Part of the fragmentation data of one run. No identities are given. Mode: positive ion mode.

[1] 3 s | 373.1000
91.0570 (I=999) 287.0070 (I=575) 305.0171 (I=316) 270.9766 (I=284) 93.0536 (I=193) 288.9863 (I=188) 301.0582 (I=187) 285.0070 (I=147) 303.0203 (I=99) 286.0083 (I=96) 357.0633 (I=89) 138.1584 (I=60) 73.0463 (I=59) 307.2675 (I=57) 73.0192 (I=56) 169.0958 (I=52) 255.2973 (I=51) 133.1364 (I=49) 110.9309 (I=49) 57.9574 (I=47)

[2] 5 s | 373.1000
91.0570 (I=999) 287.0083 (I=514) 270.9761 (I=284) 305.0177 (I=266) 93.0537 (I=207) 301.0585 (I=203) 285.0096 (I=150) 299.0621 (I=91) 286.0109 (I=72) 56.9040 (I=64) 188.8829 (I=60) 114.0728 (I=58) 184.8728 (I=58) 320.9550 (I=57) 73.0468 (I=56) 220.0812 (I=56) 269.9783 (I=54) 109.0686 (I=54) 100.1035 (I=52) 68.0827 (I=51) 182.8392 (I=51) 309.9626 (I=51) 304.0198 (I=51) 92.0610 (I=50) 192.8136 (I=48) 169.0525 (I=47) 78.9167 (I=46)

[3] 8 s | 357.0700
91.0571 (I=999) 287.0075 (I=530) 305.0172 (I=335) 270.9753 (I=248) 93.0539 (I=188) 285.0091 (I=165) 288.9846 (I=138) 357.0671 (I=112) 286.0102 (I=101) 73.0466 (I=77) 304.0225 (I=74) 92.0564 (I=74) 303.0201 (I=73) 114.0730 (I=72) 269.9777 (I=53) 306.9977 (I=53) 268.9784 (I=48) 294.2057 (I=47)

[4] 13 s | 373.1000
91.0570 (I=999) 287.0081 (I=495) 305.0175 (I=278) 301.0584 (I=260) 270.9756 (I=250) 93.0538 (I=219) 285.0072 (I=192) 288.9864 (I=171) 303.0184 (I=97) 73.0469 (I=73) 357.0704 (I=65) 336.9852 (I=53) 236.7370 (I=50) 286.0103 (I=50) 171.9451 (I=48) 132.1038 (I=48) 183.9309 (I=46) 272.0680 (I=46) 278.8837 (I=46) 100.1282 (I=44) 76.0793 (I=41) 67.0217 (I=41)

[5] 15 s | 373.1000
91.0571 (I=999) 287.0072 (I=526) 270.9752 (I=355) 305.0178 (I=243) 301.0581 (I=237) 93.0540 (I=226) 285.0090 (I=134) 92.0564 (I=110) 288.9847 (I=95) 286.0083 (I=86) 269.9773 (I=74) 174.1932 (I=57) 357.0624 (I=54) 63.9095 (I=50) 190.8238 (I=49) 199.7978 (I=48) 129.0262 (I=47) 68.0426 (I=47) 65.0713 (I=46) 163.8993 (I=46)

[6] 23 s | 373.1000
91.0571 (I=999) 287.0088 (I=461) 305.0171 (I=363) 270.9753 (I=203) 301.0611 (I=198) 93.0538 (I=191) 285.0097 (I=189) 114.0729 (I=124) 286.0087 (I=117) 288.9849 (I=105) 303.0190 (I=103) 92.0565 (I=87) 299.0625 (I=57) 268.9747 (I=56) 96.9138 (I=49) 187.1096 (I=49) 97.9828 (I=49) 177.8375 (I=49) 90.0627 (I=48) 236.9837 (I=46) 100.0897 (I=44) 60.0609 (I=42)

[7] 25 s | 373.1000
91.0571 (I=999) 287.0076 (I=607) 305.0184 (I=329) 270.9764 (I=296) 301.0592 (I=260) 93.0539 (I=184) 288.9861 (I=172) 285.0100 (I=144) 268.9788 (I=102) 73.0466 (I=102) 299.0617 (I=100) 303.0201 (I=100) 93.0595 (I=67) 304.0195 (I=66) 240.0121 (I=65) 286.0115 (I=59) 194.1136 (I=59) 96.0659 (I=58) 74.0060 (I=57) 114.0731 (I=57) 81.0840 (I=54) 80.0529 (I=47)

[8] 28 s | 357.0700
91.0571 (I=999) 287.0079 (I=535) 305.0175 (I=320) 270.9755 (I=225) 93.0539 (I=184) 285.0099 (I=182) 288.9875 (I=133) 357.0667 (I=85) 73.0466 (I=81) 114.0733 (I=75) 268.9785 (I=74) 286.0104 (I=71) 92.0567 (I=64) 303.0187 (I=50) 92.0611 (I=48) 269.9782 (I=46) 93.0362 (I=42)

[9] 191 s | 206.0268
164.1068 (I=999) 151.9925 (I=962) 153.0003 (I=548) 206.0268 (I=364)

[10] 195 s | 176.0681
176.0663 (I=999) 161.0446 (I=57) 148.0742 (I=38) 161.0819 (I=26) 158.0593 (I=23)

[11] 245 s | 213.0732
213.0709 (I=999) 185.0949 (I=100) 127.0362 (I=65) 153.0542 (I=53) 153.0908 (I=52) 157.0996 (I=42) 108.9676 (I=34) 163.1637 (I=34)

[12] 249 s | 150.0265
150.0265 (I=999) 122.0315 (I=119) 121.0279 (I=18) 66.0414 (I=8) 94.0361 (I=7) 112.0464 (I=6) 99.0387 (I=5)

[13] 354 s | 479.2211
393.2095 (I=999) 462.1945 (I=307) 436.2151 (I=305)

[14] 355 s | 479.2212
393.2094 (I=999) 462.1944 (I=316) 436.2150 (I=293)

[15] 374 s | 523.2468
437.2353 (I=999) 480.2410 (I=470) 506.2202 (I=305)

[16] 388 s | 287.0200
156.0113 (I=999) 108.0442 (I=370) 158.0068 (I=129)

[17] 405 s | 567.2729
481.2614 (I=999) 524.2670 (I=527) 550.2459 (I=241) 463.2505 (I=42)

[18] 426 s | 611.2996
525.2868 (I=999) 568.2917 (I=608) 594.2708 (I=214) 140.1058 (I=133) 611.2987 (I=89) 149.9118 (I=53) 56.9797 (I=44) 188.1667 (I=43) 314.2194 (I=43) 164.7947 (I=42) 72.0302 (I=42) 89.0589 (I=40)

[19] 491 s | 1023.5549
1023.5532 (I=999) 737.0850 (I=52) 227.2778 (I=43) 594.5699 (I=40) 232.2138 (I=39) 577.2896 (I=39) 563.1208 (I=38) 357.9725 (I=38) 51.0761 (I=38) 496.5800 (I=38) 273.0105 (I=37) 111.0531 (I=37) 395.1578 (I=37) 53.9839 (I=36) 284.8520 (I=34) 63.9606 (I=32)

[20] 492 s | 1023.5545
1023.5522 (I=999) 102.8855 (I=45) 752.7409 (I=37) 703.3117 (I=35) 83.9398 (I=34) 777.3490 (I=33) 747.4332 (I=33) 415.2146 (I=32) 110.0517 (I=32) 470.4232 (I=32) 513.8367 (I=31) 62.9883 (I=28) 61.9347 (I=26)

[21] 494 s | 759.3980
759.3967 (I=999) 701.3933 (I=273) 702.3888 (I=40) 503.7106 (I=27) 72.9102 (I=23) 246.0974 (I=23) 625.4670 (I=22) 630.5947 (I=22) 305.7826 (I=21) 289.2744 (I=20) 76.0356 (I=19) 139.0071 (I=18) 325.6954 (I=18)

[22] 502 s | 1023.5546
1023.5539 (I=999) 570.4441 (I=103) 1004.9130 (I=75) 699.5010 (I=75) 453.4356 (I=72) 373.1135 (I=71) 341.9658 (I=68) 209.0875 (I=68) 875.0031 (I=68) 706.6019 (I=67) 125.9246 (I=66) 765.3883 (I=65) 171.0283 (I=64) 280.8936 (I=63) 602.5100 (I=63) 208.0033 (I=62) 59.9423 (I=62) 56.0548 (I=62) 130.8836 (I=61) 164.1377 (I=60) 98.8957 (I=60) 138.9945 (I=60) 122.1505 (I=58)

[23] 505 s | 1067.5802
1067.5797 (I=999) 157.9130 (I=50) 1001.8024 (I=36) 1036.6644 (I=35) 488.4853 (I=33) 744.6721 (I=32) 191.1789 (I=31) 683.4932 (I=30) 1038.5131 (I=30) 72.9630 (I=29) 456.9624 (I=29) 544.0326 (I=29) 52.9933 (I=25)

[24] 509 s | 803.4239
803.4247 (I=999) 745.4192 (I=243) 746.4219 (I=61) 550.8210 (I=25) 330.8026 (I=24) 523.7755 (I=23) 377.0990 (I=22) 424.3341 (I=22) 71.0021 (I=21) 195.0769 (I=21) 112.9556 (I=20) 631.7539 (I=20) 52.9854 (I=17)

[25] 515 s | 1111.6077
1111.6056 (I=999) 240.7886 (I=38) 909.9280 (I=36) 893.0291 (I=36) 254.8675 (I=34) 438.3302 (I=33) 108.8678 (I=32) 116.9496 (I=32) 613.9634 (I=31) 981.1490 (I=30) 328.9038 (I=30) 89.9087 (I=30) 650.6385 (I=29) 354.2039 (I=29) 405.0605 (I=29) 76.0516 (I=29) 97.0172 (I=28) 970.8542 (I=28) 60.0518 (I=27)

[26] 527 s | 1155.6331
1155.6350 (I=999) 93.1039 (I=59) 124.0781 (I=57) 986.7352 (I=56) 491.8684 (I=52) 343.7551 (I=51) 199.1483 (I=51) 362.0272 (I=49) 175.0516 (I=48) 301.2742 (I=47) 665.2363 (I=47) 759.0513 (I=46) 114.0298 (I=46) 76.0218 (I=45) 95.9643 (I=45) 757.9453 (I=44) 128.1423 (I=44) 214.7487 (I=43) 102.0316 (I=43) 57.0476 (I=38)

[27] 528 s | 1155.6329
1155.6338 (I=999) 75.0090 (I=62) 304.8422 (I=61) 835.2369 (I=60) 470.2285 (I=59) 516.6092 (I=58) 560.7264 (I=58) 144.0768 (I=57) 208.1490 (I=55) 619.2208 (I=54) 376.4005 (I=51) 1134.1769 (I=50) 556.9763 (I=49)

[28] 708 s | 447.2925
447.2922 (I=999) 446.2805 (I=200)

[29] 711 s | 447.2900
447.2918 (I=999) 446.2803 (I=308)

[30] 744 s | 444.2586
323.1493 (I=999) 207.0649 (I=929) 149.0236 (I=618) 270.1658 (I=209) 347.2887 (I=139) 74.0085 (I=135) 313.7264 (I=108) 198.0672 (I=99) 87.9552 (I=91) 71.9693 (I=88) 210.0811 (I=88) 125.9165 (I=87) 354.0027 (I=86) 72.0955 (I=84) 97.9801 (I=82) 59.0489 (I=80)

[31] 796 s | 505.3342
505.3345 (I=999) 504.3220 (I=218)

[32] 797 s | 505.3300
505.3338 (I=999) 504.3218 (I=245)

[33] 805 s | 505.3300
505.3328 (I=999) 138.9570 (I=6)

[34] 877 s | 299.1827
299.1826 (I=999) 239.1431 (I=22) 281.1526 (I=22) 253.1586 (I=18) 211.1114 (I=17) 235.1479 (I=17) 122.0709 (I=16) 173.0956 (I=16) 140.1058 (I=15) 281.1924 (I=12) 159.0805 (I=12) 145.1013 (I=12) 233.9965 (I=11) 108.1082 (I=11) 257.1540 (I=10) 173.1314 (I=10) 271.1700 (I=10) 61.8928 (I=10) 175.0754 (I=10) 225.1628 (I=10) 115.0381 (I=9) 239.1768 (I=9) 50.9464 (I=9) 66.0673 (I=9)

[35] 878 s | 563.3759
563.3754 (I=999) 562.3636 (I=149)

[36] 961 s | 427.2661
427.2664 (I=999) 385.2197 (I=101) 386.2229 (I=13)

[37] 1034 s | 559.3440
559.3441 (I=999) 321.1693 (I=38) 487.3223 (I=29) 253.1064 (I=27) 473.1408 (I=26) 149.0230 (I=23) 239.0531 (I=17) 459.1619 (I=14) 217.0864 (I=13) 335.1484 (I=9) 167.0331 (I=8) 474.1423 (I=7) 488.3260 (I=7) 69.0695 (I=6) 361.1604 (I=6) 375.1390 (I=6) 322.1736 (I=5)

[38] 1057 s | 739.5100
739.5067 (I=999) 193.0493 (I=42) 217.0844 (I=27) 323.1494 (I=26) 472.8707 (I=17) 121.0370 (I=17) 76.8763 (I=15) 75.1048 (I=15) 288.1867 (I=15) 97.9466 (I=15) 370.6543 (I=15) 440.0765 (I=14) 606.4386 (I=14) 241.8797 (I=14) 102.0049 (I=14) 158.9054 (I=14) 115.0476 (I=14) 73.9191 (I=14) 248.8571 (I=14) 420.7170 (I=14) 98.8998 (I=14) 161.9604 (I=13)

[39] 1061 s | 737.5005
737.5009 (I=999)

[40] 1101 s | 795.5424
795.5432 (I=999)

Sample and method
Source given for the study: environmental samples
Instrument: Q Exactive
Preparation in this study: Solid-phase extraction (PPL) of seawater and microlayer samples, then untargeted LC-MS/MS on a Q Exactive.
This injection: extract: solid-phase extraction (PPL); material: filter; setting: seaspray mesocosm
Study: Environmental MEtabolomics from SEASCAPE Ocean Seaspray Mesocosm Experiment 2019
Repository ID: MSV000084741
